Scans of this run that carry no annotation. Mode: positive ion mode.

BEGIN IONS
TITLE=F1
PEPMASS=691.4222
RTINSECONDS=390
355.216 91
356.215 53
357.196 37
402.291 53
468.316 51
613.391 50
688.393 58
688.425 52
689.408 100
691.418 61
END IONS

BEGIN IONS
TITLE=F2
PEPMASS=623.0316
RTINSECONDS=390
393.962 19
413.970 11
415.967 9
455.982 16
475.989 17
477.986 32
540.003 80
541.006 8
558.015 25
623.032 100
END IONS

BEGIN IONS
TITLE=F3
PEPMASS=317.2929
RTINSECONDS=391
85.065 61
93.035 60
105.037 77
119.054 84
131.058 63
133.072 87
143.058 72
145.074 100
159.093 70
171.093 55
END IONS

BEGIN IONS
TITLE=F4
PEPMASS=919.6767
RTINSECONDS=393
104.075 5
184.052 5
471.325 100
472.328 31
473.331 3
510.389 8
671.391 4
672.389 2
916.695 11
917.685 11
END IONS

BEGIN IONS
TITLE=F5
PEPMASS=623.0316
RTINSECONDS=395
331.945 9
393.962 14
413.969 10
415.967 10
455.983 15
475.989 17
477.984 29
540.004 81
558.014 27
623.032 100
END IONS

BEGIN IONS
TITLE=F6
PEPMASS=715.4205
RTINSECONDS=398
184.050 3
369.230 4
397.191 4
399.206 4
637.389 6
655.398 19
656.402 7
697.411 4
713.405 7
715.420 100
END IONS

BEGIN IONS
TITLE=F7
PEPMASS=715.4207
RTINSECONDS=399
184.051 6
339.182 3
369.231 3
397.190 7
399.206 8
637.388 6
655.396 18
656.403 7
713.403 18
715.421 100
END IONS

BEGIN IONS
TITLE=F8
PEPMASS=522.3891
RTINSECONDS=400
86.061 13
104.075 71
105.078 4
124.970 25
166.038 5
181.003 25
184.051 87
185.055 5
240.082 27
522.388 100
END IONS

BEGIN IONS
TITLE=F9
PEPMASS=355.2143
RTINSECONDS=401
95.052 7
117.040 13
119.058 7
131.056 17
145.074 13
147.090 7
310.335 53
311.337 10
353.201 15
355.214 100
END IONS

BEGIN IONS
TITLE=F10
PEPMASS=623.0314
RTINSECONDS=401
331.942 10
393.963 18
413.970 11
415.966 12
455.982 16
475.989 17
477.984 33
540.004 81
558.017 25
623.032 100
END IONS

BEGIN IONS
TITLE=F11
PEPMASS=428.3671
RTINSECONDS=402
84.993 89
85.066 2
85.996 4
95.052 3
144.075 15
267.252 4
285.264 2
369.290 20
370.295 5
428.367 100
END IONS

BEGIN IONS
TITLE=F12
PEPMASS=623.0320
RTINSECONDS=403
393.964 17
413.970 10
415.966 10
455.983 14
475.988 18
477.985 29
540.003 77
541.006 10
558.017 26
623.032 100
END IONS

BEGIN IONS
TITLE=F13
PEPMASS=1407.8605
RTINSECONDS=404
399.206 8
657.405 3
712.395 4
713.401 10
714.409 7
715.421 100
716.424 44
717.427 14
718.440 4
757.434 3
END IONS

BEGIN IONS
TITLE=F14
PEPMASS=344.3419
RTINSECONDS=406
71.048 15
74.023 100
119.054 16
121.073 10
133.071 20
155.060 11
161.108 11
177.137 11
185.109 10
344.342 100
END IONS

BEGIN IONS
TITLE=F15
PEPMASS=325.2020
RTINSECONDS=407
95.049 7
97.068 9
107.053 6
119.056 11
147.091 6
169.078 7
183.094 8
264.256 10
303.168 11
325.202 100
END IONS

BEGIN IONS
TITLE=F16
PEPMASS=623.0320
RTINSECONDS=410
393.962 18
413.971 11
415.966 10
455.984 15
475.989 17
477.985 34
540.004 83
541.009 10
558.014 24
623.032 100
END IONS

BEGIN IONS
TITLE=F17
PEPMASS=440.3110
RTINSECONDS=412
84.992 8
152.042 12
166.059 2
194.094 2
222.126 2
360.313 6
376.309 20
377.313 5
383.306 3
440.311 100
END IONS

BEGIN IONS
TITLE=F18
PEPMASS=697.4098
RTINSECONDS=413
321.170 12
322.176 3
339.182 38
340.186 11
381.194 41
382.198 11
637.387 26
638.391 11
639.397 4
697.409 100
END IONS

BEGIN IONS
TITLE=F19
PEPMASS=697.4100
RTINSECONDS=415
321.170 6
339.182 25
340.186 7
381.196 35
382.199 8
593.395 6
637.389 28
638.391 11
639.396 5
697.409 100
END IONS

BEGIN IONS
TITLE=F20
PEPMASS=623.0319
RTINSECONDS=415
331.942 10
393.963 22
413.969 11
415.966 12
455.983 17
475.989 20
477.985 35
540.003 89
558.014 32
623.031 100
END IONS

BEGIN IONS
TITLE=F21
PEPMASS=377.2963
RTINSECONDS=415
109.033 3
109.068 1
121.070 1
123.051 8
135.053 1
179.120 100
180.124 12
193.137 3
359.285 3
377.296 27
END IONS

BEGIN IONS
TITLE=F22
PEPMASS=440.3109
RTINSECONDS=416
152.042 10
166.060 2
194.094 2
236.145 2
360.314 5
362.295 2
376.310 19
377.313 5
425.286 2
440.311 100
END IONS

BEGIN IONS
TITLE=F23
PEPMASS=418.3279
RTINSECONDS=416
90.002 3
108.016 13
126.063 1
133.999 1
336.315 45
337.318 11
354.327 100
355.330 22
356.333 3
END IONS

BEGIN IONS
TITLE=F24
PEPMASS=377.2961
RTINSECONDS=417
95.052 3
109.033 5
123.051 33
147.089 4
179.120 100
180.124 14
321.230 28
322.235 5
359.286 6
377.296 73
END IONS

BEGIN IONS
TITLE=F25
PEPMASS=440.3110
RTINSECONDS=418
124.008 2
152.042 10
166.060 2
211.074 4
236.143 2
360.314 6
376.310 19
377.313 5
425.288 3
440.311 100
END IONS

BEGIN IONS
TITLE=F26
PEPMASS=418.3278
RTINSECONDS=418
90.003 4
108.016 13
112.045 1
133.999 1
336.315 46
337.318 11
338.320 1
354.327 100
355.329 22
356.333 3
END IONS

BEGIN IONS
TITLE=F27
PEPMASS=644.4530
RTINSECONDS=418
104.075 41
132.074 16
264.253 26
280.248 11
502.495 31
503.497 12
520.505 35
521.508 13
641.418 18
644.453 100
END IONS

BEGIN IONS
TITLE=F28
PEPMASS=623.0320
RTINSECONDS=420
393.963 15
413.970 10
415.965 10
455.982 15
475.988 17
477.985 30
540.004 80
541.006 10
558.015 26
623.032 100
END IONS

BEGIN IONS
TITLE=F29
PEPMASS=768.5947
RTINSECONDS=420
124.970 2
184.051 100
185.054 5
339.184 3
448.274 2
449.261 10
450.264 3
765.474 22
766.477 15
768.593 7
END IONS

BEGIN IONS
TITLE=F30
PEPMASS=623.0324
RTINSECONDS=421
393.962 14
413.970 10
415.965 12
455.982 14
475.989 18
477.984 31
540.003 81
541.005 9
558.016 24
623.032 100
END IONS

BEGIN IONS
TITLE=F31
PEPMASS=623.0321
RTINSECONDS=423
393.963 17
413.971 11
415.966 12
455.983 16
475.989 15
477.985 30
540.004 77
541.005 9
558.016 24
623.032 100
END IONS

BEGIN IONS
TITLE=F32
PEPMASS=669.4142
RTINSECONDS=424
339.182 22
340.187 6
353.199 29
354.202 8
355.180 3
355.213 2
625.422 2
651.404 3
667.398 3
669.413 100
END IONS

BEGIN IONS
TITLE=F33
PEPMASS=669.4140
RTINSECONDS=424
339.183 19
340.189 5
353.199 30
354.203 9
355.180 3
355.213 3
625.420 2
651.404 4
667.401 2
669.413 100
END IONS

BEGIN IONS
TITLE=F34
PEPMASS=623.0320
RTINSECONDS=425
393.962 19
413.971 9
415.966 10
455.981 13
475.990 18
477.984 26
540.003 75
541.006 9
558.015 24
623.032 100
END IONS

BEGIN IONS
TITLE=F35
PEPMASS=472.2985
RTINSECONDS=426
315.217 3
316.220 1
331.206 1
375.242 3
376.242 1
412.275 66
413.279 18
414.282 3
472.298 100
END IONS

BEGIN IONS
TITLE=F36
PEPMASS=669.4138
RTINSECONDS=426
339.182 20
340.187 5
353.199 35
354.203 10
355.179 4
355.209 3
367.181 2
651.403 3
667.396 3
669.413 100
END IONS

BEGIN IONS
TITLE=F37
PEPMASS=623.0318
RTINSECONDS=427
393.962 15
413.971 9
415.965 10
455.981 14
475.988 15
477.985 30
540.004 79
541.005 8
558.014 26
623.031 100
END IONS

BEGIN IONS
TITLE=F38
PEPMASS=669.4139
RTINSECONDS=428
339.182 17
340.186 6
341.196 3
353.199 26
354.204 10
355.178 4
355.211 3
651.407 3
667.395 4
669.414 100
END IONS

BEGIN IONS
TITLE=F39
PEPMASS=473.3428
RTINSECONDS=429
68.994 54
71.047 27
85.066 66
96.995 100
103.006 42
145.023 30
157.023 21
412.273 63
413.275 14
471.328 18
END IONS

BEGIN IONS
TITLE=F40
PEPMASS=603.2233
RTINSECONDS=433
498.203 64
499.208 64
500.216 39
501.219 16
526.199 11
527.204 82
528.208 34
529.217 19
544.208 12
603.223 100
END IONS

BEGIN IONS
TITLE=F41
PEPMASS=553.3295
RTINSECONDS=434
121.071 33
133.073 40
157.075 45
171.093 49
196.102 48
197.110 41
211.128 100
263.127 37
319.193 55
553.328 92
END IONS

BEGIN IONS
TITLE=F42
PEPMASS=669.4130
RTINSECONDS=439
339.183 26
340.186 7
352.192 5
353.198 39
354.203 13
355.213 5
651.401 2
667.399 4
667.517 2
669.413 100
END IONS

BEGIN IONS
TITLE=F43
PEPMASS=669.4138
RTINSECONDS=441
339.182 18
340.186 6
341.196 3
352.191 3
353.198 34
354.203 9
355.211 5
651.401 3
667.397 4
669.414 100
END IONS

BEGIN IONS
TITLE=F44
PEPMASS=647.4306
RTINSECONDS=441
264.253 79
280.249 31
299.187 20
502.495 100
503.499 38
520.506 91
521.508 30
522.516 20
597.391 20
644.437 21
END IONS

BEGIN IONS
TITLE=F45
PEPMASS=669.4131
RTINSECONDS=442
339.182 15
340.187 4
341.195 2
353.198 28
354.202 9
355.211 4
625.424 3
651.406 2
667.400 4
669.414 100
END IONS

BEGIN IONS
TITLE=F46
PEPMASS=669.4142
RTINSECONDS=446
147.986 3
339.182 26
340.187 4
353.199 48
354.203 14
355.213 5
560.496 3
651.402 3
667.402 6
669.413 100
END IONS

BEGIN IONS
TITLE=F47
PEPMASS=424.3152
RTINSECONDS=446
136.046 6
150.062 5
178.098 2
206.132 2
220.148 3
360.314 15
361.316 4
409.293 3
422.298 2
424.315 100
END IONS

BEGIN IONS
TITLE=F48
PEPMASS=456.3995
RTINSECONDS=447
84.993 66
85.065 1
85.998 2
95.052 1
144.075 9
295.286 3
397.323 17
398.328 6
454.292 2
456.399 100
END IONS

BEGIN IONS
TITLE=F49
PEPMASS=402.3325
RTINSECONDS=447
108.016 12
320.319 2
338.331 100
339.334 21
340.336 3
END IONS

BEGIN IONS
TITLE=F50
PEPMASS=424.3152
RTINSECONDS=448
136.046 9
150.062 4
178.097 3
206.131 2
220.147 3
360.314 15
361.316 3
409.292 4
422.298 6
424.315 100
END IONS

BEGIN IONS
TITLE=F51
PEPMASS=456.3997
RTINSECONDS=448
84.993 71
85.997 5
95.052 2
144.075 10
145.079 2
295.284 2
313.300 1
397.324 16
398.328 4
456.399 100
END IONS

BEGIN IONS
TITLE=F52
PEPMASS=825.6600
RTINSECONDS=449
184.052 100
185.055 7
422.298 23
424.315 98
425.315 21
426.316 7
566.557 7
639.573 7
739.408 10
740.408 10
END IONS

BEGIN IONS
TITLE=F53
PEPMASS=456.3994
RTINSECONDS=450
84.993 92
85.066 2
85.996 4
95.053 1
109.068 2
144.076 11
295.284 3
397.324 18
398.327 6
456.400 100
END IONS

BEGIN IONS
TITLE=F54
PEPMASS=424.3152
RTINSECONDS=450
95.052 3
136.045 8
145.074 3
150.062 6
220.148 5
360.315 16
361.315 6
409.288 3
422.300 3
424.315 100
END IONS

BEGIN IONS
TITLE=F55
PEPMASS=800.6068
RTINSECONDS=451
104.075 19
132.074 10
184.051 65
185.054 7
467.273 9
468.275 4
797.501 5
797.630 5
798.508 4
800.608 100
END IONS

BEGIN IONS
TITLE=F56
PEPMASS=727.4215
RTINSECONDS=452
184.051 21
351.184 12
353.198 16
361.264 11
397.192 86
398.193 22
399.205 12
724.577 24
725.579 10
727.420 100
END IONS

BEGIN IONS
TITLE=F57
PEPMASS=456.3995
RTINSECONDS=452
84.993 76
85.999 3
93.035 3
95.053 3
121.069 3
144.078 4
184.051 3
314.297 3
397.321 19
456.399 100
END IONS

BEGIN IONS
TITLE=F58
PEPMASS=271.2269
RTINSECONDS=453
93.035 57
105.038 73
107.054 90
119.055 97
133.073 64
145.074 53
147.090 75
159.091 100
173.109 61
271.226 58
END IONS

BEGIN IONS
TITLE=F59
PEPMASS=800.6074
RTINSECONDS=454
104.075 15
132.073 9
178.084 2
184.051 50
185.055 7
186.055 2
797.500 2
797.625 4
798.606 2
800.609 100
END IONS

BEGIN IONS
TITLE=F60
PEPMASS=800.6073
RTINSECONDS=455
104.075 17
132.074 5
184.051 51
185.054 7
186.055 1
361.267 2
797.498 3
797.629 3
798.603 1
800.608 100
END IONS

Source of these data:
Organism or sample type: Sarcophyton glaucum
Instrument: maXis
Sample: extract: dichloromethane-methanol (1:1); latitude and longitude as deposited: 6.98 N, 134.22 E; setting: Peleliu; method: C18 reverse phase, ESI positive, maXis; strain: S. glaucum clade F; material: soft coral crude extract
Title: Sarcophyton coral samples from Palau
Accession: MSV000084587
